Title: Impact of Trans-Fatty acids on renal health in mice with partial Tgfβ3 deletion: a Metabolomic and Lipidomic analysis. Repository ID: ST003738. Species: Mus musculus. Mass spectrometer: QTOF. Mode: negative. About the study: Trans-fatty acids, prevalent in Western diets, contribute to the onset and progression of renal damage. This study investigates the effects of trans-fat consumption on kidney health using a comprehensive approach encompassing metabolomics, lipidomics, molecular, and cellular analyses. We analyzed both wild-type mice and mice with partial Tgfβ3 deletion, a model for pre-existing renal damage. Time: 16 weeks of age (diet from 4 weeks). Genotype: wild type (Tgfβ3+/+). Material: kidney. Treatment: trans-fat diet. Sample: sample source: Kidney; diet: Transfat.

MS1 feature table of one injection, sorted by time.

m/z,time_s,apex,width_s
176.950,1130,1.0e3,12
164.895,1130,1.0e3,42
847.649,1130,8.5e2,39
254.936,1131,2.5e3,255
858.617,1131,1.1e3,27
1111.176,1132,1.0e3,146
158.892,1134,1.0e3,64
1061.636,1134,1.0e3,71
826.558,1134,8.8e2,21
338.985,1135,3.2e3,376
225.006,1137,8.4e2,19
1052.692,1137,8.3e2,16
299.935,1138,2.2e3,217
385.981,1138,2.1e3,204
161.894,1139,1.1e3,52
578.968,1139,8.7e2,25
534.019,1139,8.5e2,30
777.557,1141,1.1e3,17
993.649,1142,2.1e3,73
646.614,1142,1.5e3,12
362.942,1142,9.6e2,32
771.482,1142,9.5e2,9
760.607,1143,1.7e3,14
137.899,1143,8.6e2,9
355.029,1144,2.4e3,160
774.555,1144,2.1e3,14
294.182,1144,8.7e2,9
131.951,1145,1.0e3,29
110.977,1146,1.4e3,9
994.652,1146,1.4e3,68
1102.142,1146,1.4e3,149
1112.172,1146,1.1e3,162
712.646,1147,3.2e3,13
255.232,1147,9.7e2,14
769.506,1148,1.1e3,17
860.636,1148,1.1e3,16
797.653,1148,9.6e2,67
791.596,1148,8.6e2,16
1126.168,1149,1.7e3,178
293.987,1149,1.4e3,240
